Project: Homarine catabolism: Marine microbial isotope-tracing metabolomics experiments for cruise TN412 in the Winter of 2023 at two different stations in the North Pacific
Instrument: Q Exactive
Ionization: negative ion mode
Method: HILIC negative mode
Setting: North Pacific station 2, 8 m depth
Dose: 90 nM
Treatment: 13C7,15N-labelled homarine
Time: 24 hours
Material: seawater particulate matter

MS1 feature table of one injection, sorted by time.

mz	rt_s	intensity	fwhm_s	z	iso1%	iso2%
61.027	401	6.6e4	23	-	-	-
718.762	402	6.3e4	17	-	-	-
389.872	402	5.5e4	9	-	-	-
170.996	402	5.1e4	41	-	-	-
64.018	402	4.8e4	8	-	-	-
96.056	403	4.1e5	24	-	-	-
172.121	404	4.6e4	16	-	-	-
129.091	406	5.4e4	38	-	-	-
61.017	407	5.0e5	7	-	-	-
94.004	407	1.5e5	25	-	-	-
93.028	407	9.0e4	7	-	-	-
154.061	407	7.8e4	25	-	-	-
110.071	407	6.2e4	15	-	-	-
148.070	407	5.7e4	43	-	-	-
177.041	407	5.4e4	12	-	-	-
125.046	407	5.1e4	6	-	-	-
118.004	407	4.9e4	7	-	-	-
203.057	407	4.6e4	19	-	-	-
61.017	408	4.0e5	5	-	-	-
347.886	408	1.6e5	27	-	-	-
112.039	408	8.5e4	5	-	-	-
124.059	408	5.4e4	14	-	-	-
336.889	408	5.1e4	11	-	-	-
61.036	409	8.7e4	62	-	-	-
232.084	409	5.9e4	6	-	-	-
266.116	410	4.8e4	9	-	-	-
124.001	411	4.9e4	81	-	-	-
61.027	412	7.7e4	32	-	-	-
215.105	412	4.9e4	18	-	-	-
367.882	412	1.6e5	23	-	-	-
152.082	414	5.2e4	48	-	-	-
61.017	415	4.3e5	5	-	-	-
111.019	415	2.2e5	44	-	-	-
100.003	415	6.1e4	18	-	-	-
224.094	415	5.5e4	19	-	-	-
257.116	415	4.9e4	19	-	-	-
168.077	415	4.8e4	21	-	-	-
141.030	416	5.1e4	42	-	-	-
169.098	417	1.5e5	113	-	-	-
85.003	417	6.0e4	21	-	-	-
187.098	417	4.7e4	29	-	-	-
170.996	418	5.3e4	14	-	-	-
88.003	418	4.9e4	25	-	-	-
80.024	419	4.7e4	29	-	-	-
239.140	421	4.7e4	26	-	-	-
214.081	422	1.1e5	84	-	-	-
110.071	422	6.4e4	14	-	-	-
214.109	422	5.2e4	10	-	-	-
197.083	423	4.9e4	55	-	-	-
76.969	424	4.3e5	75	-	-	-
111.055	425	5.1e5	19	-	-	-
80.964	425	4.6e5	55	-	-	-
149.054	425	8.1e4	16	-	-	-
356.885	425	7.1e4	6	-	-	-
139.062	425	7.0e4	38	-	-	-
177.041	425	6.6e4	48	-	-	-
79.956	425	6.2e4	25	-	-	-
83.032	425	6.0e4	25	-	-	-
207.088	425	5.7e4	21	-	-	-
123.030	425	5.3e4	31	-	-	-
157.012	425	4.9e4	6	-	-	-
206.950	425	4.8e4	8	-	-	-
210.059	425	1.3e5	12	-	-	-
182.047	425	6.2e4	29	-	-	-
192.077	425	5.2e4	8	-	-	-
135.019	427	6.3e4	12	-	-	-
108.032	427	5.3e4	35	-	-	-
101.035	427	4.7e4	53	-	-	-
112.998	427	4.6e4	26	-	-	-
93.033	428	2.9e5	126	-	-	-
117.020	428	1.5e5	17	-	-	-
73.016	428	1.3e5	8	-	-	-
146.054	428	1.2e5	18	-	-	-
109.051	428	1.1e5	37	-	-	-
61.036	428	9.9e4	12	-	-	-
114.935	428	7.3e4	22	-	-	-
68.024	428	7.0e4	56	-	-	-
96.019	428	6.3e4	29	-	-	-
64.018	428	6.0e4	27	-	-	-
69.016	428	5.9e4	11	-	-	-
232.084	428	5.8e4	28	-	-	-
92.013	428	5.5e4	7	-	-	-
107.060	428	5.3e4	50	-	-	-
88.003	428	5.1e4	29	-	-	-
153.030	428	4.8e4	18	-	-	-
252.101	428	4.7e4	23	-	-	-
61.037	429	5.4e4	12	-	-	-
115.006	429	5.1e4	9	-	-	-
312.902	429	5.0e4	8	-	-	-
141.001	430	8.0e4	30	-	-	-
184.007	430	5.5e4	81	-	-	-
61.017	431	4.3e5	6	-	-	-
168.049	431	9.2e4	96	-	-	-
272.019	431	5.0e4	20	-	-	-
303.903	431	4.7e4	5	-	-	-
336.889	433	7.2e4	56	-	-	-
215.094	434	5.3e4	22	-	-	-
215.068	434	5.0e4	37	-	-	-
88.987	434	4.6e4	42	-	-	-
144.056	435	4.1e5	69	-	-	-
